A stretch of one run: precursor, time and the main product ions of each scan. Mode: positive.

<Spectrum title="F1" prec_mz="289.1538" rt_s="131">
<mzs>110.0675 120.0768 129.0994 150.0567 155.0827 158.0921 173.0856 175.1194 185.1651 228.1118 229.0974 240.1313 268.1261 271.1261</mzs>
<intensities>15 14 56 19 18 14 15 23 40 15 100 30 17 18</intensities>
</Spectrum>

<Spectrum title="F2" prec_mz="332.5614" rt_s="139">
<mzs>106.0280 110.0681 123.0535 124.0679 129.1008 136.0606 137.0559 183.1477 187.1413 201.0780 201.1059 215.1303 232.0846 272.1289</mzs>
<intensities>5 5 53 4 8 100 4 8 11 4 6 5 7 4</intensities>
</Spectrum>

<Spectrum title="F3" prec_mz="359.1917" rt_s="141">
<mzs>120.0677 129.0992 143.0795 143.1136 148.0602 175.1157 183.1465 184.1540 189.0855 190.0883 198.1038 215.1515 231.1080 261.1189</mzs>
<intensities>5 3 3 13 3 5 19 3 100 10 3 3 3 3</intensities>
</Spectrum>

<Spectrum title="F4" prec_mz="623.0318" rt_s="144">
<mzs>289.9445 331.9530 351.9586 373.9616 393.9699 413.9749 415.9713 455.9872 475.9912 477.9880 540.0052 541.0078 558.0179 623.0306</mzs>
<intensities>5 11 8 5 23 14 13 18 23 40 95 12 26 100</intensities>
</Spectrum>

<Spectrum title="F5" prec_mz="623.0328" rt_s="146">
<mzs>289.9398 331.9522 351.9593 393.9704 413.9757 415.9696 455.9860 457.9829 475.9921 477.9892 540.0052 541.0075 558.0162 623.0317</mzs>
<intensities>7 14 9 23 17 12 19 9 27 43 100 13 32 98</intensities>
</Spectrum>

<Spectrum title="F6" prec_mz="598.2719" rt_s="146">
<mzs>102.0528 141.0667 147.0774 159.0741 187.0707 227.0979 240.1317 244.1272 262.1007 414.1970 415.2100 511.2479 515.2324 598.2666</mzs>
<intensities>11 13 12 30 17 14 18 100 23 36 12 30 24 18</intensities>
</Spectrum>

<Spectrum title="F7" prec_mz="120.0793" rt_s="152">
<mzs>102.0462 103.0527 104.0565 105.0468 118.0641 120.0786</mzs>
<intensities>8 100 25 3 3 16</intensities>
</Spectrum>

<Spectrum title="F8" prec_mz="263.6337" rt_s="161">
<mzs>110.0699 111.0724 129.0998 141.0647 143.1150 156.0751 166.0594 181.1050 209.1021 223.1551 227.1126 228.1157 244.1642 251.1490</mzs>
<intensities>100 7 5 5 6 6 7 10 18 5 82 10 9 5</intensities>
</Spectrum>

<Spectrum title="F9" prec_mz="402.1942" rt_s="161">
<mzs>129.1018 148.0589 183.1475 197.1270 217.0804 227.0662 235.0898 240.1383 245.0781 314.1320 327.1641 332.1463 355.1584 373.1688</mzs>
<intensities>62 98 63 43 39 45 87 52 40 42 50 47 42 100</intensities>
</Spectrum>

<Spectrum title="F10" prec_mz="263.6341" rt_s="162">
<mzs>110.0700 111.0731 120.0819 143.1171 156.0755 166.0609 181.1072 209.1022 223.1534 227.1124 228.1186 234.1215 244.1643 251.1503</mzs>
<intensities>100 9 4 13 8 12 7 17 4 74 8 7 9 8</intensities>
</Spectrum>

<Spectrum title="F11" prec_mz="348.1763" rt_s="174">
<mzs>110.0683 147.0771 171.0762 185.1679 187.1064 195.0776 207.0880 234.0961 244.1277 252.1083 291.1226 303.1201 321.1261 339.1419</mzs>
<intensities>25 28 23 18 19 23 36 30 19 100 40 17 45 73</intensities>
</Spectrum>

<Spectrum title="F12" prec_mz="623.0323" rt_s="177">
<mzs>197.1267 331.9519 353.9520 393.9682 413.9743 415.9711 455.9864 457.9776 475.9925 477.9897 540.0051 541.0105 558.0159 623.0322</mzs>
<intensities>5 9 5 21 13 12 14 7 21 32 91 12 26 100</intensities>
</Spectrum>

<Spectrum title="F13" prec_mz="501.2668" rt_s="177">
<mzs>143.0815 145.0952 159.0786 171.0758 173.0937 181.0916 187.1066 188.1040 198.0854 199.0844 202.1199 216.0979 297.1463 315.1964</mzs>
<intensities>11 17 12 16 31 12 75 15 100 11 12 32 12 15</intensities>
</Spectrum>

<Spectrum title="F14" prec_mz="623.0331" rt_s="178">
<mzs>289.9424 331.9525 351.9596 393.9701 413.9756 415.9716 455.9839 457.9841 475.9921 477.9890 540.0057 541.0091 558.0165 623.0320</mzs>
<intensities>6 13 8 24 15 17 17 6 24 39 100 11 33 95</intensities>
</Spectrum>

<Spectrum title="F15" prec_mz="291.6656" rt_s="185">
<mzs>110.0709 120.0826 129.0634 129.1013 136.0743 169.1302 179.1191 215.1386 216.1389 240.1315 247.1065 254.1520 275.1024 289.0711</mzs>
<intensities>14 15 19 70 69 10 10 100 14 84 31 14 15 11</intensities>
</Spectrum>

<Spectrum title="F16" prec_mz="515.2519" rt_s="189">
<mzs>155.0817 156.0780 171.0739 186.1216 205.0802 211.1436 217.1408 230.1410 244.1657 270.1901 302.1339 303.1316 325.1496 513.2581</mzs>
<intensities>39 10 13 60 22 30 9 10 15 69 100 11 10 10</intensities>
</Spectrum>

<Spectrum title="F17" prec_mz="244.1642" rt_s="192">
<mzs>112.0866 116.0686 120.0784 125.0688 129.0997 141.1002 154.0717 158.0937 181.0968 197.1638 217.1367 225.1570 226.1611 242.1821</mzs>
<intensities>10 7 12 12 7 25 10 7 100 19 7 41 11 8</intensities>
</Spectrum>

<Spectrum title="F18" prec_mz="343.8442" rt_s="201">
<mzs>110.0697 120.0784 127.0855 129.1013 130.0856 147.1106 155.0803 173.1266 183.1478 217.1319 240.1299 240.1707 244.1643 262.1395</mzs>
<intensities>95 30 93 51 39 58 100 39 36 39 26 25 63 32</intensities>
</Spectrum>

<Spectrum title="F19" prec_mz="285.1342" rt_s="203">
<mzs>95.0581 110.0693 111.0716 120.0787 166.0595 187.0862 212.1177 213.1215 224.1149 257.1395 258.1433 267.1194 268.1042 285.1343</mzs>
<intensities>4 100 7 30 11 4 58 10 4 17 4 5 13 38</intensities>
</Spectrum>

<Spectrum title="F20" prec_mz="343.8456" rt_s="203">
<mzs>110.0694 127.0844 129.1016 130.0839 147.1110 155.0803 173.1262 175.1183 183.1473 211.1395 217.1339 244.1633 262.1406 268.1634</mzs>
<intensities>45 62 35 11 25 100 22 11 22 12 10 38 27 11</intensities>
</Spectrum>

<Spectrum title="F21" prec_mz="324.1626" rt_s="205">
<mzs>110.0706 112.0851 183.1205 183.1477 200.1517 210.0874 213.0875 227.1131 229.1535 254.1218 255.1073 271.1498 272.1344 273.1356</mzs>
<intensities>4 3 4 6 8 6 8 4 12 3 7 6 100 12</intensities>
</Spectrum>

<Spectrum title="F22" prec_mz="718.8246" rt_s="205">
<mzs>127.0843 143.0782 171.0745 244.1282 300.1191 414.1941 415.1432 428.1821 511.2540 654.8000 655.2877 655.8012 681.3171 718.8228</mzs>
<intensities>25 23 44 83 67 30 47 25 26 100 61 25 35 73</intensities>
</Spectrum>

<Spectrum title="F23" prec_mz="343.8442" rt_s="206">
<mzs>110.0699 120.0780 127.0849 129.1007 130.0857 147.1104 155.0800 183.1473 217.1316 226.1541 244.1655 248.1490 262.1365 266.1587</mzs>
<intensities>84 13 80 32 15 21 100 13 22 14 52 14 13 15</intensities>
</Spectrum>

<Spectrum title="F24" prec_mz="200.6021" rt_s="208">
<mzs>95.0561 103.0529 104.0564 110.0697 111.0690 114.9706 120.0789 121.0800 138.0673 157.1080 162.1028 166.0567 174.1360 175.1181</mzs>
<intensities>3 19 4 100 5 3 89 6 3 3 12 3 3 2</intensities>
</Spectrum>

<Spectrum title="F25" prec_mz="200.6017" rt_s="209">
<mzs>103.0517 110.0697 111.0736 119.0715 120.0791 121.0835 128.9525 130.0636 138.0633 153.9563 156.0745 162.1016 166.0631 174.1335</mzs>
<intensities>29 100 10 4 92 10 3 3 5 3 3 22 4 3</intensities>
</Spectrum>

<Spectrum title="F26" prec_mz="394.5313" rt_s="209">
<mzs>102.0528 110.0694 129.1010 130.0481 148.0588 178.1316 187.1065 189.0857 223.1542 235.0927 240.1342 251.1493 361.1965 379.2076</mzs>
<intensities>16 64 16 32 48 21 18 49 100 15 18 55 38 22</intensities>
</Spectrum>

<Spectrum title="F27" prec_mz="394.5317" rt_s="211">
<mzs>102.0531 110.0699 120.0788 129.1006 130.0486 148.0582 177.1019 178.1324 189.0863 223.1541 240.1330 251.1483 361.1972 379.2096</mzs>
<intensities>16 76 21 20 41 43 21 22 88 100 17 44 37 18</intensities>
</Spectrum>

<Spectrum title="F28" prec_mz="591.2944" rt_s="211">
<mzs>110.0691 148.0585 157.0965 171.0761 185.0914 223.1543 235.0916 244.1286 251.1496 314.1320 332.1430 333.1485 361.1967 591.2924</mzs>
<intensities>26 10 20 16 39 67 31 13 35 11 100 24 13 17</intensities>
</Spectrum>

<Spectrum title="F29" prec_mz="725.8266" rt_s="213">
<mzs>145.0481 187.1064 244.1295 357.1763 454.2293 511.2497 512.2511 517.2270 563.7722 564.2733 610.3203 616.2914 644.7935 645.3021</mzs>
<intensities>21 87 21 61 80 100 26 18 24 15 19 43 17 14</intensities>
</Spectrum>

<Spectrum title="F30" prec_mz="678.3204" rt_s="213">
<mzs>158.0908 171.0760 175.1175 177.1004 187.1068 205.0941 244.1300 272.1228 300.1191 344.1631 457.2036 458.2085 474.2337 678.3194</mzs>
<intensities>6 15 21 5 6 4 9 4 12 4 34 8 9 100</intensities>
</Spectrum>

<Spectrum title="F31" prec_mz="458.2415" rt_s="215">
<mzs>127.0853 129.0996 143.0804 143.1167 155.0806 171.0739 175.1164 187.1062 203.1012 230.1131 240.1350 244.1283 286.1418 456.2560</mzs>
<intensities>20 26 18 20 24 26 17 19 100 25 16 16 14 25</intensities>
</Spectrum>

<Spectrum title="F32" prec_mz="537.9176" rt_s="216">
<mzs>126.0538 127.0843 145.0594 155.0786 168.0634 171.0744 173.0539 175.1179 228.0859 244.1260 288.0816 318.1190 399.1964 416.2211</mzs>
<intensities>34 47 46 44 60 60 69 36 39 32 50 74 31 100</intensities>
</Spectrum>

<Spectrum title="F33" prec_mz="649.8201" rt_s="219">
<mzs>217.1163 221.1019 285.0999 314.1689 315.1707 363.1752 388.1685 388.6696 413.1586 493.2361 493.7368 573.3136 647.2737 649.8232</mzs>
<intensities>27 4 9 100 17 5 11 6 9 9 5 6 4 10</intensities>
</Spectrum>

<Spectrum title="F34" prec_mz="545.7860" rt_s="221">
<mzs>127.0844 155.0800 171.0759 185.0921 203.1012 204.1038 242.1127 260.1232 261.1268 311.1821 366.6917 373.1706 374.1735 545.7875</mzs>
<intensities>22 38 13 6 100 11 21 57 9 7 10 39 10 8</intensities>
</Spectrum>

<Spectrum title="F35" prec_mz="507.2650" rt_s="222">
<mzs>110.0698 129.1009 147.1110 217.1298 226.1543 244.1292 244.1635 245.1238 245.1657 248.1490 266.1594 377.1937 395.2029 507.2656</mzs>
<intensities>53 24 19 11 20 9 100 8 10 9 20 12 11 20</intensities>
</Spectrum>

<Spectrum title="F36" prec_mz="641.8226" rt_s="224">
<mzs>217.1171 235.1174 269.1051 314.1699 315.1730 363.1761 380.1705 380.6728 397.1637 485.2394 485.7420 573.3139 631.2766 641.8217</mzs>
<intensities>34 6 18 100 17 9 15 5 15 10 5 8 5 16</intensities>
</Spectrum>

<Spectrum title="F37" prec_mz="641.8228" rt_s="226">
<mzs>195.1124 217.1173 235.1189 269.1066 314.1705 315.1725 363.1763 380.1692 380.6722 397.1630 485.2398 573.3151 631.2776 641.8222</mzs>
<intensities>5 36 7 17 100 18 11 8 4 16 5 8 4 8</intensities>
</Spectrum>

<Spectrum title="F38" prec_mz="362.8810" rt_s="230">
<mzs>110.0696 120.0803 129.1002 136.0728 141.1006 175.1172 197.1631 199.1072 199.1773 226.1196 227.1027 242.1884 268.1758 269.1211</mzs>
<intensities>49 36 100 31 17 22 19 22 40 15 22 15 16 20</intensities>
</Spectrum>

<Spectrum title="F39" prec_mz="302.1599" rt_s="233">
<mzs>130.0478 136.0741 137.0752 147.0744 169.1320 197.1271 198.1291 227.1015 228.1060 233.1270 234.1293 244.1279 245.1317 261.1217</mzs>
<intensities>32 62 8 27 55 100 13 44 7 70 11 66 10 32</intensities>
</Spectrum>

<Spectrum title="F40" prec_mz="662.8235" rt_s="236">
<mzs>110.0698 116.0687 203.1013 231.0963 245.0748 253.1287 314.1696 346.1233 472.2160 475.1662 605.2936 605.7912 660.3027 662.8231</mzs>
<intensities>28 23 76 47 21 27 19 34 30 24 25 16 20 100</intensities>
</Spectrum>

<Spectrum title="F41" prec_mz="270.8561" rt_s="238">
<mzs>110.0692 116.0698 120.0790 129.1000 142.0957 158.0899 175.1173 183.1477 210.1584 211.1431 228.1700 254.1489 256.1652 257.1597</mzs>
<intensities>12 13 14 100 12 16 70 30 26 22 27 22 28 22</intensities>
</Spectrum>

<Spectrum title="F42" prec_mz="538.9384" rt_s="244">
<mzs>110.0686 116.0688 129.1008 136.0740 147.0746 169.1320 171.0743 197.1280 217.1195 226.1526 227.1005 244.1277 245.1284 266.1611</mzs>
<intensities>35 58 38 26 18 26 25 22 22 34 69 100 18 15</intensities>
</Spectrum>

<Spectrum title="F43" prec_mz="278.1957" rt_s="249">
<mzs>120.0791 129.1004 130.1036 181.1305 183.1477 210.1584 211.1453 228.1690 229.1529 230.1553 231.1107 238.1546 254.1480 256.1647</mzs>
<intensities>9 68 6 4 11 18 5 32 100 14 4 5 13 29</intensities>
</Spectrum>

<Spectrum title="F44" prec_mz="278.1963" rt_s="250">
<mzs>110.0698 120.0784 129.1003 130.1022 181.1329 183.1467 210.1589 211.1436 228.1700 229.1529 230.1583 238.1549 254.1488 256.1645</mzs>
<intensities>5 5 63 5 4 12 19 4 26 100 15 5 13 25</intensities>
</Spectrum>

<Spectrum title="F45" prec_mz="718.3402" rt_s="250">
<mzs>110.0691 116.0687 171.0739 245.0750 253.1291 341.1819 428.2141 457.1550 586.1987 597.3182 597.8199 660.8094 661.3113 718.3414</mzs>
<intensities>31 13 11 18 16 8 55 18 19 19 16 20 13 100</intensities>
</Spectrum>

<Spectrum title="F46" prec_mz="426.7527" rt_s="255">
<mzs>120.0788 155.0802 183.1479 186.1218 217.1324 218.1357 240.1703 244.1649 245.1284 252.1328 284.1236 337.2223 338.2249 365.2174</mzs>
<intensities>16 55 37 15 100 15 14 64 20 28 36 67 12 31</intensities>
</Spectrum>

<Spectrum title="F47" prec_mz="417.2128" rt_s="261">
<mzs>110.0693 116.0682 120.0787 127.0848 155.0803 156.0820 169.1325 172.1137 217.1352 223.1069 229.1535 274.1539 302.1491 320.1608</mzs>
<intensities>8 12 21 81 100 10 9 13 25 11 7 8 10 33</intensities>
</Spectrum>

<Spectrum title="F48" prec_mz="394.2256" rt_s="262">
<mzs>110.0704 120.0789 129.1003 130.0478 136.0743 147.0740 183.1113 183.1469 200.1372 214.1264 229.1526 233.1270 248.1247 261.1203</mzs>
<intensities>46 72 48 41 52 43 34 86 100 34 56 33 34 37</intensities>
</Spectrum>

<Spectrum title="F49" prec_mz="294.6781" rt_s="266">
<mzs>95.0585 116.0689 122.0694 123.0718 150.0644 167.0912 183.1470 197.1265 218.1258 235.1536 236.1571 247.1067 263.1487 264.1512</mzs>
<intensities>11 27 37 2 4 3 7 15 3 75 10 8 100 15</intensities>
</Spectrum>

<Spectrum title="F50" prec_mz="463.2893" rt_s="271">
<mzs>102.0532 115.0843 118.0854 129.1008 183.1481 197.1275 198.1229 226.1182 227.1200 231.1691 243.1346 339.2027 340.2031 453.2818</mzs>
<intensities>7 7 14 27 11 10 17 100 10 16 9 41 8 17</intensities>
</Spectrum>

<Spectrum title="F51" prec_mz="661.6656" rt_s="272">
<mzs>120.0783 147.0748 244.1282 245.1294 269.1060 278.1491 296.1591 341.1814 342.1841 380.1718 395.2285 397.1648 461.2384 485.2408</mzs>
<intensities>10 9 64 10 9 8 7 100 20 6 7 8 8 8</intensities>
</Spectrum>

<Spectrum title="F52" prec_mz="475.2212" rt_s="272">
<mzs>110.0698 120.0782 127.0850 129.0998 155.0807 171.0744 183.1474 215.1391 219.0782 229.1529 230.1555 243.1332 245.1277 263.1378</mzs>
<intensities>9 7 8 11 17 22 13 23 15 100 10 16 7 12</intensities>
</Spectrum>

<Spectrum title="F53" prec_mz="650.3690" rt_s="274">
<mzs>120.0794 183.1484 211.1428 213.0859 215.1374 226.1174 230.1124 231.1143 244.1275 323.1681 326.2062 427.2531 428.2112 468.2415</mzs>
<intensities>11 11 12 11 14 17 100 13 14 16 10 11 19 10</intensities>
</Spectrum>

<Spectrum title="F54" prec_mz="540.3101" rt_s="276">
<mzs>155.1169 183.1113 200.1380 201.1409 211.1430 215.1376 216.1408 228.1330 308.1955 316.1845 336.1538 391.2329 409.2419 537.3049</mzs>
<intensities>9 10 71 8 7 100 12 11 12 7 14 7 10 12</intensities>
</Spectrum>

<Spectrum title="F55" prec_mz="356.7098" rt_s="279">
<mzs>141.1002 153.1008 155.1046 180.0754 181.0959 183.1229 197.1028 212.1496 217.1327 223.1181 229.1543 240.1451 320.1703 337.1975</mzs>
<intensities>15 16 12 11 18 24 13 12 18 29 85 100 12 21</intensities>
</Spectrum>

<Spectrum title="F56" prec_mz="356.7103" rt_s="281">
<mzs>141.1011 153.1011 180.0752 181.0964 183.1232 197.1026 199.1779 212.1501 217.1326 223.1170 229.1533 240.1444 300.1700 337.1963</mzs>
<intensities>15 17 12 18 32 14 14 13 16 33 79 100 13 18</intensities>
</Spectrum>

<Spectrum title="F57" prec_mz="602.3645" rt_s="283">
<mzs>127.0858 136.0855 155.0808 164.0809 183.1481 211.1432 229.1534 249.1705 277.1651 278.1672 300.1906 326.2072 487.3007 602.3651</mzs>
<intensities>10 40 19 96 66 63 11 44 100 16 36 18 13 23</intensities>
</Spectrum>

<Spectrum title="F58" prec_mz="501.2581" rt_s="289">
<mzs>120.0783 155.0804 183.1472 213.0863 217.1319 229.1544 230.1128 231.1158 233.1271 245.1267 252.1341 261.1242 337.2239 365.2177</mzs>
<intensities>7 17 20 25 9 8 100 12 10 9 12 13 26 12</intensities>
</Spectrum>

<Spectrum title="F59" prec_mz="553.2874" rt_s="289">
<mzs>116.0691 136.0738 183.1481 229.1521 230.1127 233.1276 243.1080 261.1221 337.2222 342.1774 357.1521 439.1950 470.2365 553.2819</mzs>
<intensities>100 46 27 29 84 74 31 46 25 29 26 31 30 28</intensities>
</Spectrum>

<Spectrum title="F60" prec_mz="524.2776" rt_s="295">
<mzs>110.0692 116.0682 136.0737 171.1477 199.1434 211.1432 229.1530 235.1434 245.1149 263.1377 348.2023 392.2277 425.2111 461.2873</mzs>
<intensities>28 38 89 66 30 36 32 100 59 59 56 33 41 40</intensities>
</Spectrum>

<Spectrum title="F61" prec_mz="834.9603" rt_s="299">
<mzs>136.0742 181.0960 229.1536 230.1115 292.1276 377.1805 421.1711 422.1732 428.2144 430.2073 624.8746 730.3770 790.4147 834.9610</mzs>
<intensities>25 15 100 23 78 36 70 17 17 20 22 19 19 51</intensities>
</Spectrum>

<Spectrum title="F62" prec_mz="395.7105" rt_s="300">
<mzs>120.0788 127.0838 136.0739 155.0808 217.1322 218.1374 229.1535 233.1268 245.1272 246.1293 261.1232 290.1494 302.1529 318.1431</mzs>
<intensities>46 21 82 52 92 20 83 77 100 18 86 22 22 32</intensities>
</Spectrum>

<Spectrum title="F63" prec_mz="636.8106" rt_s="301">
<mzs>159.0754 167.0810 183.1485 185.0911 212.1019 229.1537 230.1567 309.1450 314.1646 440.2499 441.2547 516.2081 534.2189 535.2215</mzs>
<intensities>6 8 4 6 19 100 13 5 5 18 4 5 18 5</intensities>
</Spectrum>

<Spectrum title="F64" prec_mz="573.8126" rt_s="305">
<mzs>171.1473 199.1058 199.1433 215.1372 217.1330 227.1016 245.1273 342.1813 344.1819 426.2188 426.7173 455.2641 474.7438 475.2448</mzs>
<intensities>100 19 56 46 24 42 22 23 46 33 23 24 87 46</intensities>
</Spectrum>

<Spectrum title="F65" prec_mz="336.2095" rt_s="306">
<mzs>120.0790 126.0530 132.0999 167.1168 171.1478 195.1112 197.1270 199.1426 217.1320 245.1280 279.1691 294.1800 296.1950 314.1862</mzs>
<intensities>100 17 14 17 42 39 14 44 40 18 13 15 13 10</intensities>
</Spectrum>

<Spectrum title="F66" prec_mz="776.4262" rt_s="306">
<mzs>230.1120 245.1120 246.1161 296.1953 331.1604 395.2646 455.2643 583.3227 584.3264 626.3506 707.4080 708.4049 725.4189 726.4223</mzs>
<intensities>13 100 12 7 9 6 6 28 9 10 14 6 31 12</intensities>
</Spectrum>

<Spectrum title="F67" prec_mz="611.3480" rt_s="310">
<mzs>169.1324 197.1275 209.0911 245.1124 246.1157 296.1958 342.1798 355.1603 395.2645 427.2697 455.2653 492.3182 583.3246 584.3278</mzs>
<intensities>8 18 4 100 12 20 11 4 10 4 11 5 17 6</intensities>
</Spectrum>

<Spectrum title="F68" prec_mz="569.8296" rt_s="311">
<mzs>171.1472 199.1067 199.1420 213.1585 217.1308 227.1016 229.1515 230.1113 245.1141 342.1793 358.1969 427.2701 455.2639 472.2894</mzs>
<intensities>63 51 29 26 29 71 29 25 100 60 82 28 73 39</intensities>
</Spectrum>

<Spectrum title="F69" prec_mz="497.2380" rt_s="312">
<mzs>116.0693 136.0741 185.0545 229.1532 230.0775 233.1272 243.1481 245.1257 247.1026 261.1222 271.1419 279.1355 358.1342 488.1818</mzs>
<intensities>100 55 17 14 40 41 24 12 22 18 12 12 52 12</intensities>
</Spectrum>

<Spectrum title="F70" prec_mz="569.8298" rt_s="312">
<mzs>171.1488 185.1640 199.1074 199.1438 213.1590 217.1317 227.1028 229.1525 245.1134 342.1800 358.1996 427.2704 455.2643 472.2904</mzs>
<intensities>25 24 27 14 32 15 41 23 100 27 31 13 28 19</intensities>
</Spectrum>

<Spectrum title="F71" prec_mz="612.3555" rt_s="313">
<mzs>171.1479 197.1275 199.1072 199.1429 227.1012 229.1165 245.1140 298.2097 342.1803 344.1805 345.1835 455.2643 583.3235 584.3259</mzs>
<intensities>43 14 32 100 53 19 47 18 29 89 19 27 63 23</intensities>
</Spectrum>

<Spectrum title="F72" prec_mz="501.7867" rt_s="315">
<mzs>120.0799 136.0742 155.0801 185.1633 213.1584 217.1326 229.1532 230.1552 233.1281 245.1269 261.1226 286.1748 383.2285 399.2004</mzs>
<intensities>10 23 18 44 27 30 100 13 8 28 13 22 33 14</intensities>
</Spectrum>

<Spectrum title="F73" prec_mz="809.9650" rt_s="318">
<mzs>200.1379 228.1332 263.1379 264.1404 360.1907 361.1940 362.1962 459.2580 555.3137 638.3482</mzs>
<intensities>3 2 15 2 100 24 3 5 2 4</intensities>
</Spectrum>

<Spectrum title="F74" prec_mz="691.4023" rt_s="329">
<mzs>199.1070 211.1427 215.1374 227.1015 229.1157 245.1264 342.1799 344.1799 345.1840 455.2622 472.2893 486.2715 583.3220 584.3271</mzs>
<intensities>31 14 15 49 20 12 37 100 22 34 18 13 92 30</intensities>
</Spectrum>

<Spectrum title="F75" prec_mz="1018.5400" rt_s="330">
<mzs>229.1530 230.1109 245.1137 286.1721 344.1794 360.1881 383.2281 384.2315 440.2500 583.3195 627.3463 628.3531 889.4764 890.4849</mzs>
<intensities>22 8 14 7 14 7 100 21 7 7 40 21 34 18</intensities>
</Spectrum>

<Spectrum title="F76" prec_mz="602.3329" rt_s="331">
<mzs>130.0638 183.1485 217.1324 229.1536 230.1564 245.1278 376.2218 473.2771 474.2797</mzs>
<intensities>4 3 17 100 12 10 6 6 3</intensities>
</Spectrum>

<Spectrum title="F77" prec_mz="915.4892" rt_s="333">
<mzs>204.0869 229.1521 245.1139 274.0917 289.1534 344.1825 383.2281 384.2307 386.2063 533.2727 583.3225 627.3508 628.3575 915.5011</mzs>
<intensities>10 13 38 17 17 8 100 20 12 14 14 35 14 25</intensities>
</Spectrum>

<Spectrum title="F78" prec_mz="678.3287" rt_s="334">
<mzs>167.0804 185.0911 199.0701 212.1007 229.1533 230.1556 245.1106 270.1068 314.1487 440.2482 516.2063 534.2194 535.2223 647.3022</mzs>
<intensities>7 6 19 16 100 12 7 12 5 25 7 23 6 14</intensities>
</Spectrum>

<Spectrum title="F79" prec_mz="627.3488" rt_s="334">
<mzs>130.0636 131.0678 171.1478 217.1350 227.1013 340.1314 342.1799 344.1823 425.2207 453.2156 455.2653 583.3225 584.3291 625.3764</mzs>
<intensities>100 9 5 11 7 18 7 16 11 6 9 27 8 8</intensities>
</Spectrum>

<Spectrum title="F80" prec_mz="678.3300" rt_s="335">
<mzs>130.0623 199.0695 212.1019 229.1537 230.1560 244.1281 245.1122 246.1171 270.1050 440.2484 534.2183 535.2258 583.3181 647.3008</mzs>
<intensities>6 22 18 100 9 10 51 7 8 17 20 7 8 11</intensities>
</Spectrum>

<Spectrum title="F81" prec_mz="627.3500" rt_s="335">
<mzs>130.0631 131.0649 217.1333 227.0995 245.1248 340.1335 344.1802 425.2198 453.2134 455.2618 583.3237 624.0287 624.3011 625.3749</mzs>
<intensities>100 10 12 8 7 16 17 12 6 10 21 7 7 12</intensities>
</Spectrum>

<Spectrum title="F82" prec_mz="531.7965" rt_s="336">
<mzs>155.0813 169.1317 183.1112 183.1475 211.1433 215.1395 216.1417 229.1543 230.1549 244.1254 272.1617 275.1743 308.1968 409.2383</mzs>
<intensities>6 7 23 12 7 100 9 64 6 6 11 26 6 6</intensities>
</Spectrum>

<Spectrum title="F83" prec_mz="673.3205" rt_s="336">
<mzs>130.0630 147.0751 197.1258 226.1147 227.1004 229.1546 244.1277 245.1136 267.1324 268.1333 296.1941 342.1821 455.2643 583.3220</mzs>
<intensities>7 13 6 4 7 5 100 29 23 4 6 5 5 6</intensities>
</Spectrum>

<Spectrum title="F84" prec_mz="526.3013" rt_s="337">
<mzs>171.0925 215.1378 217.1333 227.1508 229.1544 230.1573 245.1126 267.1340 268.1396 312.1704 395.2275 413.2188 522.3080 526.3006</mzs>
<intensities>10 35 11 25 100 15 18 17 8 20 23 19 9 12</intensities>
</Spectrum>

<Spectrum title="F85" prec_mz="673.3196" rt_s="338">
<mzs>130.0648 147.0740 169.1334 183.1498 211.1400 226.1157 227.1028 229.1525 244.1279 245.1162 267.1316 268.1417 341.1794 342.1812</mzs>
<intensities>6 13 3 7 5 6 10 11 100 18 21 4 7 5</intensities>
</Spectrum>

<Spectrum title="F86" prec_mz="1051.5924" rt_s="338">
<mzs>229.1532 230.1098 244.1269 245.1108 274.0901 344.1823 360.1904 455.2654 583.3249 584.3289 807.4771 827.4346 828.4240 1051.5936</mzs>
<intensities>27 17 22 46 13 19 20 12 47 22 12 33 15 100</intensities>
</Spectrum>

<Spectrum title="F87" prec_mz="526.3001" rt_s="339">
<mzs>120.0789 171.0912 197.1620 215.1392 225.1593 227.1511 229.1561 245.1129 246.1141 312.1663 342.1812 395.2260 413.2146 455.2646</mzs>
<intensities>16 15 17 26 17 14 23 100 18 19 33 26 17 24</intensities>
</Spectrum>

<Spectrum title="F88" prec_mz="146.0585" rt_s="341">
<mzs>117.0560 118.0629 119.0674 146.0560</mzs>
<intensities>73 100 15 3</intensities>
</Spectrum>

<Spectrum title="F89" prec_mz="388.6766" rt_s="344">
<mzs>136.0740 141.0629 159.0747 185.0904 197.1273 198.1308 203.1004 204.1020 225.1219 226.1243 229.1184 312.1530 340.1481 341.1528</mzs>
<intensities>59 5 6 13 85 10 100 7 35 10 6 5 49 7</intensities>
</Spectrum>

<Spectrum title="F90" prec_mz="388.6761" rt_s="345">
<mzs>119.0485 136.0740 159.0749 185.0904 197.1270 198.1310 203.1012 204.1036 225.1224 226.1250 229.1174 312.1545 340.1501 341.1519</mzs>
<intensities>6 68 5 8 92 9 100 9 44 8 5 7 47 5</intensities>
</Spectrum>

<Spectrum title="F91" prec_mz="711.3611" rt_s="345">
<mzs>212.1395 226.1166 229.1533 278.1504 323.1702 331.1599 391.2332 428.2123 429.2162 526.2665 599.3179 617.3268 673.3364 698.3867</mzs>
<intensities>9 9 17 10 20 26 8 100 23 8 13 10 18 15</intensities>
</Spectrum>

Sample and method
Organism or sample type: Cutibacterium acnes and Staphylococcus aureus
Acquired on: maXis
Medium: BHI liquid medium
Material: culture supernatant XAD16 extract
Method: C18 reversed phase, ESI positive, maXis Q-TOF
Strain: KPA171202 and JE2
Setting: anaerobic culture
Treatment: coculture
Study: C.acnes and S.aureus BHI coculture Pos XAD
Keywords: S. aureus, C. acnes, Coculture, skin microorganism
